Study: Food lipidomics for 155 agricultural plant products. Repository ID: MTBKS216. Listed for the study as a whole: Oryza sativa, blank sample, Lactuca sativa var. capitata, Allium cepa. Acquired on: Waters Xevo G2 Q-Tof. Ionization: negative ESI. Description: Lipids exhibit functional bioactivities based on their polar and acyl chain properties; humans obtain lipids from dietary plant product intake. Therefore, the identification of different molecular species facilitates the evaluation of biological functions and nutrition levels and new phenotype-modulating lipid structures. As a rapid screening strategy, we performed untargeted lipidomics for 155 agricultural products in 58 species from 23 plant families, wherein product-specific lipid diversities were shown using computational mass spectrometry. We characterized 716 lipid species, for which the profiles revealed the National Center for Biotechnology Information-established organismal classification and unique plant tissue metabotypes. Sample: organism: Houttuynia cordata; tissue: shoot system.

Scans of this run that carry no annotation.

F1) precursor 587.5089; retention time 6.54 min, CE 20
125.0256=2.4, 501.4931=1.9, 503.4793=5.1, 504.4904=1.6, 543.5160=30.1, 544.5204=10.5, 545.5300=2.5, 587.5087=100.0.

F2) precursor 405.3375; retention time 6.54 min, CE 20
109.0289=4.7, 119.0498=6.4, 155.1418=8.2, 155.1574=2.1, 156.1450=1.6, 163.1635=4.7, 171.1360=2.6, 182.1642=2.6, 183.1646=2.8, 183.1784=7.5, 195.1757=23.0, 196.1857=6.2, 205.1566=2.1, 205.1707=1.9, 207.8624=1.6, 209.1518=1.6, 223.1550=4.8, 223.1738=24.8, 223.2010=35.4, 223.2640=10.5, 224.1685=2.8, 224.2039=1.7, 224.2459=2.1, 233.1792=2.8, 250.1868=3.2, 250.2040=3.7, 251.1909=3.7, 251.2106=2.6, 252.1989=1.5, 309.3183=1.6, 310.3357=2.2, 359.2943=4.5, 359.3149=3.1, 377.3305=1.8, 387.3067=1.8, 405.3408=100.0.

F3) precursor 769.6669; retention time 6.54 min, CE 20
182.8340=4.2, 195.1419=6.5, 197.1543=17.4, 205.1474=5.5, 205.1614=6.3, 209.1569=6.3, 225.1831=7.4, 260.1782=15.1, 281.2635=5.3, 331.3128=6.6, 359.2038=4.9, 359.2995=80.8, 360.2987=16.9, 371.2881=8.4, 387.2896=8.3, 387.3340=100.0, 388.3142=48.0, 388.3652=7.7, 539.4921=4.6, 588.4945=5.8, 695.6329=6.0, 723.6053=6.3, 769.6673=65.1.

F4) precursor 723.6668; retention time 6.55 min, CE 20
385.2932=0.6, 385.3372=1.6, 386.3065=0.8, 389.3276=0.8, 413.3371=0.8, 627.4043=0.9, 723.6672=100.0.

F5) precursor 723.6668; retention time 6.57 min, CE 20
179.1510=0.6, 365.3264=0.7, 372.0814=0.9, 401.3471=0.8, 413.3293=0.7, 441.3579=0.6, 567.4711=0.6, 568.4811=0.8, 568.5218=0.8, 596.5131=0.6, 717.7709=0.5, 721.5443=1.6, 723.6618=100.0.

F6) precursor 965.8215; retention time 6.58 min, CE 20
377.3073=100.0, 378.3104=16.9, 587.5101=5.0, 588.5128=4.1, 904.3832=5.7.

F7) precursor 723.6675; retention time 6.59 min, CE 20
135.8875=0.6, 277.2165=0.7, 309.2679=0.9, 375.9662=0.7, 385.3394=0.6, 413.3507=0.8, 414.3433=0.5, 542.4611=0.5, 681.9294=0.5, 709.7807=0.7, 723.6647=100.0.

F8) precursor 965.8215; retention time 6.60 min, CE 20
377.3066=100.0, 378.3044=20.8, 587.5057=11.2, 588.5077=5.9, 601.3467=4.4.

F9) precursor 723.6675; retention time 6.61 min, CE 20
169.1642=0.9, 180.1505=0.5, 197.1505=0.5, 231.1788=1.0, 246.9767=0.7, 256.2347=0.7, 281.2949=1.0, 309.3007=0.5, 385.3170=1.1, 386.2977=0.8, 413.3495=6.2, 451.9262=1.8, 465.2833=0.9, 499.5886=0.7, 553.4517=1.0, 568.4774=0.5, 622.7788=1.0, 685.7661=2.4, 711.4905=0.5, 723.6732=100.0.

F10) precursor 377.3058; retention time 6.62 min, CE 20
109.0311=4.0, 153.1282=8.7, 155.1461=21.7, 156.1459=3.5, 171.1381=7.0, 171.1561=1.8, 178.1687=2.1, 181.1629=2.3, 195.1728=41.9, 196.1811=8.4, 205.1523=4.3, 221.1423=7.1, 221.1563=8.0, 223.1724=31.8, 223.2062=2.4, 224.1799=7.1, 281.2863=4.8, 331.3055=2.3, 359.2911=3.1, 361.3103=2.1, 377.3086=100.0.

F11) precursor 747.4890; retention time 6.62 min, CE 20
100.9388=39.2, 101.9378=52.7, 159.9845=33.8, 160.8464=100.0, 211.1680=37.8, 281.2575=29.7.

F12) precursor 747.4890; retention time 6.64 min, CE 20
160.8428=100.0, 162.8400=54.0, 197.1515=39.5, 358.3214=65.8, 587.4704=25.0.

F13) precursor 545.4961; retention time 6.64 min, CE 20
433.3784=6.2, 501.5092=100.0, 501.5907=7.7, 502.5087=48.1, 503.4979=28.7, 504.4832=4.3, 545.4887=36.7.

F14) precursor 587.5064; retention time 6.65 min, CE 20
125.0274=1.2, 501.5115=2.4, 503.4772=3.5, 504.4971=2.6, 543.5161=27.9, 544.5135=10.8, 545.5211=3.0, 587.5040=100.0.

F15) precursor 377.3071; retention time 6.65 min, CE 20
109.0263=2.6, 119.0349=21.2, 151.1105=3.0, 153.1279=12.4, 155.1459=51.3, 156.1493=6.9, 161.0547=7.7, 171.1431=5.3, 172.1446=2.2, 177.1599=3.2, 179.2054=2.8, 195.1733=39.1, 196.1792=13.6, 205.1550=2.3, 221.1389=4.4, 221.1518=10.7, 222.1555=3.5, 223.1714=46.4, 224.1805=3.3, 281.2921=3.2, 316.1927=3.6, 359.2878=4.0, 360.3267=4.1, 377.3097=100.0.

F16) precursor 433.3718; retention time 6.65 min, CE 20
153.1231=1.9, 155.1447=4.3, 161.0614=2.0, 162.0944=1.8, 165.0565=1.9, 169.1613=2.9, 178.8429=3.9, 180.1481=2.2, 181.1614=4.2, 183.1705=12.0, 195.1787=5.8, 212.2070=3.3, 223.1695=4.9, 223.2067=41.2, 226.1840=1.9, 233.1861=6.7, 249.1942=18.3, 251.1805=3.8, 251.2025=36.6, 251.2339=6.0, 252.2134=3.2, 261.2200=3.1, 277.2185=9.5, 279.2359=3.4, 327.7352=4.3, 339.3530=2.2, 377.2940=2.9, 405.3539=4.1, 415.3523=22.4, 433.3694=100.0.

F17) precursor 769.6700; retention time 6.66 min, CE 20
197.1579=72.7, 198.1476=24.5, 205.1608=16.4, 214.8431=8.7, 219.1704=9.1, 225.1833=20.6, 225.1952=28.3, 233.1849=10.5, 260.1757=9.1, 358.2846=12.2, 359.3001=100.0, 360.3187=13.3, 364.3268=9.4, 377.3065=24.1, 377.3296=9.8, 387.2758=11.2, 387.3158=61.3, 387.3573=34.6, 388.3291=24.1, 391.3177=8.4, 405.3190=13.2, 405.3459=16.2, 406.3159=51.4, 406.3483=16.1, 407.3520=14.7, 415.3612=11.5, 525.4783=9.1, 569.5043=9.8, 696.6177=9.4, 697.6246=18.9, 709.5916=11.5, 717.7250=6.6, 725.4050=8.7, 741.6665=8.4, 742.6647=7.0, 769.6633=60.2.

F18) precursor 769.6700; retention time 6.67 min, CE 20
178.8893=9.4, 197.1552=41.6, 205.1704=10.1, 225.1716=6.0, 357.3167=22.1, 359.2960=100.0, 360.3059=22.5, 361.3134=18.5, 373.3081=12.4, 377.2963=6.7, 377.3206=22.5, 378.3172=10.7, 387.2982=10.4, 387.3312=98.3, 387.3735=11.1, 387.9261=6.7, 388.3403=45.6, 405.3256=39.6, 405.3546=20.8, 406.3357=15.4, 419.3218=7.7, 434.3663=26.9, 507.4463=6.7, 551.4829=7.0, 695.6130=6.4, 695.6570=9.4, 769.6639=45.6.

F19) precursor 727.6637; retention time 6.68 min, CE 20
153.0890=5.4, 171.1425=12.1, 197.1620=8.5, 218.9695=9.3, 262.9629=8.7, 290.2219=6.5, 336.3018=12.1, 363.3265=100.0, 364.3362=5.9, 373.3130=6.2, 391.3831=7.6, 392.4410=7.6, 418.9463=8.5, 419.4066=5.9, 489.4489=5.4, 502.5425=11.0, 545.4760=33.2, 546.4940=5.9, 555.4289=5.6, 555.4778=12.4, 557.4777=5.6, 573.5223=80.0, 573.6177=16.3, 573.7455=83.6, 573.8067=5.6, 574.5308=45.1, 575.5463=6.5, 587.5116=9.3, 589.5323=7.9, 666.4403=9.0, 699.6618=8.7.

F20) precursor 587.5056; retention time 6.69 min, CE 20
286.1983=1.4, 503.4865=2.9, 540.4422=1.4, 543.5224=31.8, 544.3094=1.3, 544.5091=10.4, 545.5229=2.4, 545.6372=1.3, 587.5109=100.0.

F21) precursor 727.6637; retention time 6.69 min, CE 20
197.1518=41.8, 197.1663=7.8, 207.1798=9.2, 209.1891=14.5, 250.1559=9.6, 312.3076=8.9, 335.2940=7.1, 335.3424=7.8, 363.3292=54.6, 363.3630=28.0, 373.3559=11.7, 375.7707=8.9, 391.3338=100.0, 391.3884=8.9, 392.3992=14.9, 419.3862=10.3, 446.3333=8.5, 500.3629=6.7, 517.4744=7.4, 518.5115=13.1, 545.4855=80.5, 546.4743=6.7, 547.4807=14.2, 573.5117=15.6, 573.5901=10.6, 574.5032=9.2, 587.5050=6.4, 699.6719=31.9, 700.6859=12.1.

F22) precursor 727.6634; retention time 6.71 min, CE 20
111.9812=9.2, 244.1743=4.5, 281.2414=8.7, 335.2972=14.7, 343.2325=6.0, 349.2993=8.5, 355.9684=5.0, 363.3267=24.9, 363.3640=6.2, 391.3479=100.0, 391.3987=4.5, 391.4517=4.7, 393.3694=8.0, 419.3964=6.0, 420.4047=18.9, 476.1648=4.5, 517.4628=5.5, 545.4966=30.4, 546.5003=7.2, 573.5172=32.4, 574.5439=32.7, 681.6346=6.2, 684.6984=5.0, 685.4475=6.5, 699.6824=7.2, 700.6779=7.5, 709.6336=4.5.

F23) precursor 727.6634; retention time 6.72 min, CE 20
148.0352=10.6, 152.9970=9.6, 209.1418=12.8, 279.2274=10.6, 295.2211=28.2, 335.2729=56.9, 335.2960=27.2, 363.3348=51.6, 364.3407=72.9, 391.3781=10.6, 392.2455=9.6, 392.3644=38.3, 403.3267=13.3, 419.3726=89.4, 445.3660=10.1, 517.4666=11.7, 545.4956=66.0, 546.5070=33.0, 555.4260=100.0, 555.4973=21.3, 573.5122=37.2, 574.5272=33.0.

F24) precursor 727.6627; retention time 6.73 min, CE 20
256.2338=11.2, 335.2853=11.8, 335.3311=46.1, 336.2979=12.4, 344.9210=100.0, 363.3222=25.3, 391.3727=16.3, 517.4796=15.2, 545.4659=18.0, 545.5151=11.2, 546.4757=12.4, 555.2936=10.1, 573.5368=28.7, 574.5330=12.4, 575.5229=19.7, 602.5552=15.2.

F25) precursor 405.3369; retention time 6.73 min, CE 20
106.0374=47.0, 114.9524=9.8, 150.9873=4.3, 153.1262=11.3, 155.1650=4.6, 156.1404=9.6, 169.1610=14.4, 171.1319=5.5, 181.1585=4.8, 182.8323=11.3, 183.1738=45.3, 195.1722=100.0, 196.1848=11.5, 197.1494=4.8, 205.2011=7.2, 209.1940=8.4, 219.1617=8.6, 221.1534=28.8, 223.1694=78.9, 223.2115=56.5, 224.1656=26.1, 224.2017=13.3, 224.2159=6.7, 225.1880=17.3, 227.8625=10.6, 246.1550=15.1, 247.2178=9.1, 249.1902=58.8, 251.1970=45.8, 251.2242=4.3, 252.1987=6.2, 309.3217=7.7, 359.2449=4.8, 387.3264=10.3, 403.0233=4.8.

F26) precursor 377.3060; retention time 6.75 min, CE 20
106.0414=5.5, 153.1245=16.5, 155.1441=23.1, 171.1401=13.6, 177.1631=5.5, 195.1766=100.0, 195.2420=9.1, 196.1892=5.0, 221.1573=22.6, 223.1674=48.5, 223.2072=9.0, 224.1645=9.1, 336.3041=4.0.

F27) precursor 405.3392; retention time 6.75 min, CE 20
109.0230=1.7, 109.0315=1.6, 134.0372=6.2, 137.0231=1.3, 153.1259=1.7, 154.1400=2.0, 155.1417=4.0, 155.1525=1.9, 171.1366=5.2, 177.0903=2.7, 177.1562=5.3, 181.1641=1.2, 183.1678=2.5, 184.1854=3.3, 195.1704=17.6, 196.1721=12.7, 199.1743=2.8, 208.1765=3.5, 221.1595=2.1, 221.1899=1.2, 223.1565=3.5, 223.1724=7.6, 223.2049=12.9, 223.2281=1.2, 224.1959=2.1, 224.2158=5.6, 225.1813=7.1, 233.1828=1.8, 249.1978=1.2, 251.2034=5.7, 309.3088=3.8, 359.2958=1.6, 360.2849=2.1, 387.3181=6.6, 387.3594=1.5, 405.3446=100.0.

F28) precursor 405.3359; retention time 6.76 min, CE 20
109.0294=29.3, 133.1099=6.0, 151.1182=34.0, 155.1474=6.5, 161.0557=28.5, 165.0112=5.4, 171.1402=19.2, 175.0232=7.5, 178.1688=5.2, 181.1558=7.5, 183.1717=33.7, 183.1934=9.8, 195.1757=100.0, 196.1762=9.6, 197.0970=5.2, 199.1735=14.8, 205.1529=79.8, 205.1948=4.7, 206.1608=4.9, 219.7476=7.3, 221.1532=7.3, 223.1732=31.6, 223.2016=11.7, 223.2524=6.0, 233.1978=6.0, 249.1779=5.2, 250.1954=12.2, 251.1937=29.0, 251.2102=56.0, 252.2111=16.3, 259.7721=12.2, 260.1750=4.9, 359.2842=4.9, 359.3346=8.6, 387.3232=10.6, 388.3354=5.2.

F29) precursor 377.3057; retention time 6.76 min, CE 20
153.1246=16.4, 155.1420=17.3, 156.1430=5.2, 171.1349=8.7, 177.1490=10.4, 195.1759=65.0, 196.1834=6.9, 221.1581=21.9, 222.1478=5.6, 223.1675=56.5, 223.2135=16.2, 224.1650=10.9, 224.2047=2.9, 281.2854=6.6, 359.2866=5.0, 360.3087=4.6, 377.3019=100.0.

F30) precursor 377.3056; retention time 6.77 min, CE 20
119.0588=3.4, 147.0412=3.1, 151.1171=3.3, 153.1243=54.4, 154.1403=6.0, 155.1400=57.6, 156.1443=10.0, 169.1601=4.2, 171.1449=18.2, 172.1332=2.7, 195.1704=28.5, 195.1864=13.2, 196.1765=8.4, 197.1795=2.7, 205.1589=2.4, 221.1366=4.9, 221.1555=25.4, 222.1638=6.1, 223.1710=32.2, 223.2029=2.5, 224.1501=8.9, 224.1723=6.2, 282.2666=3.5, 335.2903=6.5, 351.3086=2.4, 359.3018=4.6, 363.3245=3.4, 377.3019=100.0.

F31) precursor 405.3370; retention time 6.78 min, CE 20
153.1235=6.9, 155.1474=19.2, 156.1329=2.1, 172.1340=2.3, 175.1904=3.4, 183.1751=4.7, 184.1713=2.6, 195.1336=2.1, 195.1783=14.4, 197.1607=1.8, 205.2008=2.2, 221.1532=1.7, 221.1703=3.6, 222.1553=1.7, 222.2083=2.8, 223.1664=16.1, 223.2060=6.3, 223.2214=1.7, 224.1652=4.5, 224.1855=6.7, 233.0852=2.1, 233.1901=2.1, 237.1822=6.0, 249.1684=2.7, 249.1888=6.4, 250.2045=1.6, 251.1868=2.1, 251.2062=10.0, 252.2062=5.4, 273.1820=2.3, 309.3169=3.0, 311.3145=3.2, 351.3318=2.3, 387.3069=2.2, 388.3195=3.2, 405.3401=100.0.

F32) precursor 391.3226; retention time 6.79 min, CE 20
109.0306=5.2, 119.0485=7.2, 137.0297=4.6, 153.1246=4.4, 156.1467=3.8, 181.1668=5.2, 191.1806=4.2, 192.1741=7.8, 195.1358=5.2, 195.1695=38.7, 198.9131=3.6, 205.1589=5.0, 209.1925=13.0, 210.1847=6.2, 211.1904=5.6, 221.1464=14.0, 223.1696=23.2, 225.1716=4.2, 235.1762=22.6, 237.1769=68.0, 273.1446=4.2, 320.6992=3.6, 329.2753=4.0, 345.3265=5.8, 363.3381=25.8, 365.3304=4.0, 373.3102=4.0, 391.3238=100.0.

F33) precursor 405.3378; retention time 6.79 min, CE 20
130.9643=25.7, 147.0270=7.4, 151.1175=23.7, 153.1335=10.1, 155.1419=16.3, 156.1892=13.2, 157.0185=8.2, 177.1599=8.6, 181.0593=12.1, 181.1657=35.3, 183.1768=52.5, 195.1722=65.9, 196.1755=14.0, 199.1660=8.6, 205.1975=8.6, 210.1958=13.2, 214.0657=13.2, 221.1648=31.9, 222.1549=20.2, 223.1639=50.2, 223.1874=10.5, 223.2106=100.0, 224.2126=45.9, 226.1918=9.0, 249.1881=39.3, 250.1982=8.2, 251.2006=29.6, 259.1652=7.8, 260.1823=24.9, 291.2346=10.1, 309.3074=35.8, 361.3067=21.4, 364.3348=24.1, 387.3221=32.3, 388.3147=9.3, 394.0665=7.4.

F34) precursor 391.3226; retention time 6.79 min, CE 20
109.0270=3.9, 153.1185=14.5, 153.1303=8.1, 155.1420=3.9, 167.1424=4.6, 169.1590=12.5, 171.1478=3.4, 185.1496=5.2, 186.1609=7.6, 195.1341=81.7, 195.1726=18.2, 195.2035=3.4, 195.2481=3.5, 196.1822=11.8, 209.1973=27.7, 210.1880=5.7, 211.1750=3.9, 221.1541=24.8, 222.1641=6.2, 223.1629=26.2, 223.1818=9.3, 224.1692=13.3, 235.1458=5.2, 235.1831=4.2, 237.1855=23.5, 238.1887=31.1, 373.2773=3.5, 373.3246=3.7, 391.3271=100.0.

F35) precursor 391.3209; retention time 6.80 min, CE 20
134.0287=5.9, 141.1288=6.1, 155.1419=5.7, 167.1344=42.2, 167.1530=8.5, 169.1618=18.0, 171.1443=13.8, 177.1606=10.4, 181.1588=11.4, 185.1417=11.2, 195.1675=25.6, 195.1804=36.0, 195.1975=5.5, 209.1935=39.2, 211.1693=11.4, 221.1570=100.0, 223.1723=20.1, 235.1546=6.8, 235.1821=11.6, 237.1806=20.8, 237.1983=7.8, 237.2176=6.2, 237.2367=25.8, 238.1906=7.4, 255.2374=11.6, 255.3015=12.9, 296.3009=6.4, 373.3202=10.2, 391.3179=98.9.

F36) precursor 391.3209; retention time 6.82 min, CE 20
120.0223=4.6, 122.0433=5.7, 153.1284=2.9, 155.1408=6.8, 167.1475=3.0, 169.1626=2.7, 172.1444=3.5, 191.1767=1.8, 195.1633=1.9, 195.1888=3.5, 209.1902=2.1, 209.1981=4.3, 210.1857=1.8, 210.1978=2.8, 211.1595=2.5, 221.1591=3.1, 222.1528=3.9, 223.1722=4.5, 224.1832=5.4, 235.1487=5.2, 235.1613=4.2, 236.1746=3.3, 237.1809=7.0, 374.2936=2.7, 391.3216=100.0.

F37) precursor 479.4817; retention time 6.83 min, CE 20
461.4733=0.6, 479.4856=100.0.

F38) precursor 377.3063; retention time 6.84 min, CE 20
147.0476=6.1, 148.0444=7.3, 148.0545=6.1, 153.1271=62.2, 155.1458=98.5, 170.1634=8.0, 171.1373=24.0, 172.1391=5.8, 175.0765=6.5, 177.1714=10.7, 193.1644=9.2, 195.1347=4.6, 195.1532=20.8, 195.1673=67.7, 195.1795=85.1, 196.1877=8.5, 197.1840=4.6, 205.1562=9.4, 206.1640=12.1, 221.1447=26.4, 221.1644=6.3, 223.1720=100.0, 224.1761=15.7, 224.2073=4.4, 281.2886=9.0, 288.3450=5.8, 359.3019=27.1.

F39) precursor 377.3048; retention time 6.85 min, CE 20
113.1005=2.5, 153.1230=4.9, 155.1428=16.8, 155.1568=7.4, 171.1379=11.1, 172.1500=4.1, 177.1600=2.3, 195.1750=52.5, 209.1880=2.9, 221.1582=19.6, 223.1711=39.0, 224.1688=19.3, 235.1801=2.4, 359.2973=8.0, 377.3015=100.0.

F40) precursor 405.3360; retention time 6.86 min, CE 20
109.0278=2.2, 119.0524=3.0, 153.1281=2.3, 155.1432=3.3, 167.1357=9.7, 169.1543=2.3, 172.1283=3.7, 177.1727=10.4, 183.1659=5.1, 183.1788=10.6, 184.1693=3.4, 184.1836=5.6, 195.1727=24.7, 199.1687=3.3, 200.1775=8.7, 219.1731=5.2, 221.1532=3.3, 222.1498=3.7, 223.1638=4.1, 223.2077=21.4, 224.2078=15.9, 224.2256=7.8, 237.1823=6.8, 246.1791=4.3, 249.1829=2.7, 251.1977=2.3, 251.2215=4.1, 252.2065=7.0, 260.1581=3.1, 299.0580=13.0, 309.3076=4.7, 363.7407=3.6, 363.7960=2.2, 364.0926=3.0, 387.2941=2.3, 405.3335=100.0.
